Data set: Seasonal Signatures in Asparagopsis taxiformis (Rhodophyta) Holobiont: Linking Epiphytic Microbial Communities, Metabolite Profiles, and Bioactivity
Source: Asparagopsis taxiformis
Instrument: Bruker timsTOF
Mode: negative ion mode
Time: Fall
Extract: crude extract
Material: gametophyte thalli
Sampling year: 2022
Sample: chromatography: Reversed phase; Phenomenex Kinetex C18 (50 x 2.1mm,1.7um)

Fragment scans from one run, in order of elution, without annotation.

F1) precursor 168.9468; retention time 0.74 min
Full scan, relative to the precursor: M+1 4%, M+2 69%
m/z,relative abundance
168.947,999

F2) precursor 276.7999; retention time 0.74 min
m/z,relative abundance
126.905,999
276.800,500

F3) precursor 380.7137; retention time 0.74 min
m/z,relative abundance
126.905,999
380.715,168

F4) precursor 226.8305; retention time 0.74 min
m/z,relative abundance
100.925,390
165.114,390
226.829,999

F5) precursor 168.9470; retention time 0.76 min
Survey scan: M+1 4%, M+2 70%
m/z,relative abundance
168.946,999

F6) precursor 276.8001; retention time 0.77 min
m/z,relative abundance
126.905,999
276.801,522

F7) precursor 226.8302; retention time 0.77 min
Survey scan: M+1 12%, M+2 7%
m/z,relative abundance
100.927,275
126.904,326
226.831,999

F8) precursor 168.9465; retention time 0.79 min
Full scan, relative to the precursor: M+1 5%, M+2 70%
m/z,relative abundance
168.948,999

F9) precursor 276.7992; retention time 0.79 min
m/z,relative abundance
126.905,999
276.801,317

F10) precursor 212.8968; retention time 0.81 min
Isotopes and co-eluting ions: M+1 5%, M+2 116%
m/z,relative abundance
126.457,999

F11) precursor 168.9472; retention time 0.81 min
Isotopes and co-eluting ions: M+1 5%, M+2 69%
m/z,relative abundance
168.942,999

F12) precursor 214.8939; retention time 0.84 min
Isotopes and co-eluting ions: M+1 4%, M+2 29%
m/z,relative abundance
214.894,999

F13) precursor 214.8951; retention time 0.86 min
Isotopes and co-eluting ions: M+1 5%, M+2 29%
m/z,relative abundance
214.894,999

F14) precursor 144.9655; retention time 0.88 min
m/z,relative abundance
144.965,999

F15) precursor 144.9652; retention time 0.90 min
m/z,relative abundance
144.965,999

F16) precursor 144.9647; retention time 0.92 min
m/z,relative abundance
113.093,68
144.964,999

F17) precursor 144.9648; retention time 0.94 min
m/z,relative abundance
144.965,999

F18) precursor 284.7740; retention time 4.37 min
m/z,relative abundance
126.906,999

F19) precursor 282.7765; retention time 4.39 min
m/z,relative abundance
224.902,999

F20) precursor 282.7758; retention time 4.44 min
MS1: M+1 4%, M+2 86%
m/z,relative abundance
114.891,999

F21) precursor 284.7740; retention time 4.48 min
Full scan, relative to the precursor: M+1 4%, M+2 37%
m/z,relative abundance
126.905,999
162.840,476

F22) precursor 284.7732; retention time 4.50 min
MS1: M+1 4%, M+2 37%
m/z,relative abundance
126.905,999

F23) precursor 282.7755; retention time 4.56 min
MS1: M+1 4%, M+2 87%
m/z,relative abundance
160.846,999

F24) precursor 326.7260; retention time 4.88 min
m/z,relative abundance
158.846,318
160.843,999

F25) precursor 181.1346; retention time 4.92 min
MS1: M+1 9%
m/z,relative abundance
100.927,999

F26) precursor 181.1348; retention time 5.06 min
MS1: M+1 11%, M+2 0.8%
m/z,relative abundance
100.970,999

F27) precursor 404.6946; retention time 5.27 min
m/z,relative abundance
158.845,495
160.843,999

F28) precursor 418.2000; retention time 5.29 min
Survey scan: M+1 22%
m/z,relative abundance
201.115,999

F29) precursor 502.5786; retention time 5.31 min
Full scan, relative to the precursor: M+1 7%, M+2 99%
m/z,relative abundance
346.744,206
419.651,201
421.659,518
423.661,999
440.182,560

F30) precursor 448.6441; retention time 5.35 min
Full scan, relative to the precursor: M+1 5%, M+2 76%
m/z,relative abundance
138.031,999

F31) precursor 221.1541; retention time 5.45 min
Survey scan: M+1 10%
m/z,relative abundance
220.146,571
221.156,999

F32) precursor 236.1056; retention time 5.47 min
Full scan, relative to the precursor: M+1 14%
m/z,relative abundance
177.090,999

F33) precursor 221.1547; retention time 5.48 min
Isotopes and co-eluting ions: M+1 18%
m/z,relative abundance
205.124,999

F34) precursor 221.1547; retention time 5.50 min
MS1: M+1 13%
m/z,relative abundance
205.119,363
221.155,999

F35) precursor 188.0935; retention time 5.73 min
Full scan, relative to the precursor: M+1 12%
m/z,relative abundance
126.905,999

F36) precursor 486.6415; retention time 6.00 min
m/z,relative abundance
126.904,999

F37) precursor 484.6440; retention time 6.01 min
m/z,relative abundance
126.905,999
346.857,164
359.120,177
400.872,362

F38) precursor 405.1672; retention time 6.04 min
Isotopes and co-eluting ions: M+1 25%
m/z,relative abundance
152.071,284
193.076,100
313.111,123
313.120,95
326.095,123
341.114,400
342.117,184
343.128,161
373.142,999
374.141,175

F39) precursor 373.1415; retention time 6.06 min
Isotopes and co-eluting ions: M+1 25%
m/z,relative abundance
188.935,754
188.944,795
288.895,918
310.872,999

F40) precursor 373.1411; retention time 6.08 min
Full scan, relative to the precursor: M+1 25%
m/z,relative abundance
158.842,754
188.939,999

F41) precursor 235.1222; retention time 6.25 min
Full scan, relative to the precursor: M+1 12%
m/z,relative abundance
177.090,351
208.143,378
218.093,432
235.122,999

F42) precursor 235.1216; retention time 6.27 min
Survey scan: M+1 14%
m/z,relative abundance
177.090,937
207.141,443
218.093,566
235.124,999

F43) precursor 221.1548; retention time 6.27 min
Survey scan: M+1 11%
m/z,relative abundance
221.155,999

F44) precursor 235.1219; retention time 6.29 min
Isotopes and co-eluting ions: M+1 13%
m/z,relative abundance
207.140,999
220.097,483

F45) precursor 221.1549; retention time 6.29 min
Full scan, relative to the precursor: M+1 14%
m/z,relative abundance
221.157,999

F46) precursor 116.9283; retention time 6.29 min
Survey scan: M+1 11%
m/z,relative abundance
100.926,999

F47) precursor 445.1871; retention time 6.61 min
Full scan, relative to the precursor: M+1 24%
m/z,relative abundance
126.904,999
194.084,481

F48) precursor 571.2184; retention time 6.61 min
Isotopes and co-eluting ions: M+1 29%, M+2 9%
m/z,relative abundance
126.906,999
152.988,458
204.977,694
228.978,529
246.990,599
321.027,588
395.145,764

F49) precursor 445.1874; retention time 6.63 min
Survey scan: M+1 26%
m/z,relative abundance
126.906,999

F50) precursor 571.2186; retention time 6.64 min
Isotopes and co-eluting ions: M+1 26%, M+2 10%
m/z,relative abundance
204.983,440
246.993,381
303.016,999
321.027,635
395.148,593

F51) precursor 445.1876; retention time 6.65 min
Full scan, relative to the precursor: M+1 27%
m/z,relative abundance
365.166,999

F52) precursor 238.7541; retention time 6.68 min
m/z,relative abundance
221.066,999

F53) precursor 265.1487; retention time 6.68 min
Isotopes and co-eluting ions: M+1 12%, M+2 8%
m/z,relative abundance
205.162,235
265.149,999

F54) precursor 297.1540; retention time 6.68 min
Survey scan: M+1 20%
m/z,relative abundance
183.014,269
297.154,999

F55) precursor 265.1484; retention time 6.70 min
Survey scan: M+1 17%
m/z,relative abundance
204.904,418
265.149,999

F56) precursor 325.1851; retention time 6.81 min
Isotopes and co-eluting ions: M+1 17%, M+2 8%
m/z,relative abundance
325.185,999

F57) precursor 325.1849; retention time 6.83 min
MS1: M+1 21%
m/z,relative abundance
197.029,150
325.185,999

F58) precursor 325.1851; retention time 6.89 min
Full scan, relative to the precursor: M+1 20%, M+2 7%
m/z,relative abundance
197.030,46
325.185,999

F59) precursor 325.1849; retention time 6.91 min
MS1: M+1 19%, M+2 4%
m/z,relative abundance
198.035,112
325.184,999

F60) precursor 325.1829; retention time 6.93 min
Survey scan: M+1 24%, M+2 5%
m/z,relative abundance
308.295,88
325.185,999

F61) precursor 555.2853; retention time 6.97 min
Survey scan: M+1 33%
m/z,relative abundance
126.906,68
555.284,999

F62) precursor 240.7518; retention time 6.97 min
m/z,relative abundance
240.752,999

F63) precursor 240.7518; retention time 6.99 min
m/z,relative abundance
240.752,999

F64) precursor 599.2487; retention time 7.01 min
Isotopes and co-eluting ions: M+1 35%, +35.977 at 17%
m/z,relative abundance
126.906,666
204.979,569
303.016,777
321.026,958
381.172,999
423.178,805
505.186,902

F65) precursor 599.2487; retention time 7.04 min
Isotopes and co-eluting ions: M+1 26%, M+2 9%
m/z,relative abundance
126.907,999
246.988,894
381.166,565

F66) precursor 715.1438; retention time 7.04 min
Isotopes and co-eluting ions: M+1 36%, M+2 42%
m/z,relative abundance
126.906,691
587.231,426
715.144,999

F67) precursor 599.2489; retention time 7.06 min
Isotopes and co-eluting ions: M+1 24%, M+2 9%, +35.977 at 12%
m/z,relative abundance
126.906,309
144.957,471
228.976,357
246.993,877
321.025,471
423.181,999
425.174,471
599.254,325

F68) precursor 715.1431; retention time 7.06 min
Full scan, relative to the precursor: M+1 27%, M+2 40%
m/z,relative abundance
126.904,999
438.959,318
458.985,346
587.226,859
588.229,357
589.237,246
715.143,748

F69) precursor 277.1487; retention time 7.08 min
m/z,relative abundance
277.147,999

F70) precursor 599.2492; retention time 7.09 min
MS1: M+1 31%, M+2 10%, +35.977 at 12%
m/z,relative abundance
126.904,430
134.978,316
246.990,999
277.149,392
303.018,474
321.028,240
381.175,341
423.182,639

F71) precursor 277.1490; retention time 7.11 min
m/z,relative abundance
277.149,999

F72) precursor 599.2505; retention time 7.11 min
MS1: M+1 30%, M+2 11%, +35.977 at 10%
m/z,relative abundance
122.976,503
126.907,479
204.981,644
228.978,314
246.990,512
321.032,305
381.163,355
382.176,396
423.178,999

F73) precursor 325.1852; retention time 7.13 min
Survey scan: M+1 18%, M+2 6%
m/z,relative abundance
183.014,116
325.186,999

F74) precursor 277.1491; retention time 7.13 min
m/z,relative abundance
277.148,847
277.181,999

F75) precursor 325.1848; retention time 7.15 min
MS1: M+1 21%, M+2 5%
m/z,relative abundance
183.013,30
325.184,999

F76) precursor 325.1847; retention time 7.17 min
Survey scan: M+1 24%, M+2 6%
m/z,relative abundance
107.390,41
325.186,999

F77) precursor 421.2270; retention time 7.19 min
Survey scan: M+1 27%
m/z,relative abundance
184.824,460
421.229,999

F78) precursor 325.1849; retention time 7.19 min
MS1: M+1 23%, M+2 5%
m/z,relative abundance
133.059,31
325.185,999

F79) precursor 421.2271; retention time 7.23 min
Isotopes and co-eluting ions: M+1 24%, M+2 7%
m/z,relative abundance
421.227,999

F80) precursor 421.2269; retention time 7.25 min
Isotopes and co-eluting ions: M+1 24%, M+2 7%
m/z,relative abundance
339.196,197
421.229,999

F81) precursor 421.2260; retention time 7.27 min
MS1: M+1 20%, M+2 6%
m/z,relative abundance
325.185,365
421.224,999

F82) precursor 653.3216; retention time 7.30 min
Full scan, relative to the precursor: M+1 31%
m/z,relative abundance
116.931,325
126.906,906
653.323,999

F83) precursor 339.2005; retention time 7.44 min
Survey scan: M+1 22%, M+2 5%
m/z,relative abundance
339.201,999
339.234,46

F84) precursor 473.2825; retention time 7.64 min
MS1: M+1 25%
m/z,relative abundance
126.907,379
473.284,999

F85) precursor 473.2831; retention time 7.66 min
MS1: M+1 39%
m/z,relative abundance
126.905,167
473.284,999

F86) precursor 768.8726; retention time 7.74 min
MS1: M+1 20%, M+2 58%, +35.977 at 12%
m/z,relative abundance
126.905,999
138.033,21
288.778,22
517.059,32

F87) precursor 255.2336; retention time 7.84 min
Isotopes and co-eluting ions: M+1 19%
m/z,relative abundance
255.235,999

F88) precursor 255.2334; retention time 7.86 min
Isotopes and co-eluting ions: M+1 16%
m/z,relative abundance
255.234,999

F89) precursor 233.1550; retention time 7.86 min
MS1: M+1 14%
m/z,relative abundance
233.156,999

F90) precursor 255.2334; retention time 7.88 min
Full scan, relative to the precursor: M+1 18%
m/z,relative abundance
255.233,999

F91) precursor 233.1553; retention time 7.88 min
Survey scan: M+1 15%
m/z,relative abundance
233.154,999

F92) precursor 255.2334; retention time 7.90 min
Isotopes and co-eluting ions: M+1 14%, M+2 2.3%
m/z,relative abundance
255.234,999

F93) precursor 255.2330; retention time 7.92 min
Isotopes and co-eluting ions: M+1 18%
m/z,relative abundance
255.234,999

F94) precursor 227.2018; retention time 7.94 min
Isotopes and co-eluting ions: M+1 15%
m/z,relative abundance
227.202,999

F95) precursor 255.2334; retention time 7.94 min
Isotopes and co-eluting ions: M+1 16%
m/z,relative abundance
255.234,999

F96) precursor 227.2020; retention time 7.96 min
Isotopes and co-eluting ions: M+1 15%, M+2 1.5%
m/z,relative abundance
227.191,132
227.203,999

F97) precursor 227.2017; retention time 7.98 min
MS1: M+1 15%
m/z,relative abundance
188.937,54
227.201,999

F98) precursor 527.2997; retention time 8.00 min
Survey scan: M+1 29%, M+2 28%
m/z,relative abundance
126.903,999

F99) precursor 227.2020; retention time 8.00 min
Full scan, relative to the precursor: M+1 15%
m/z,relative abundance
209.192,47
227.202,999

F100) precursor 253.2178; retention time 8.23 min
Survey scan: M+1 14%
m/z,relative abundance
253.219,999
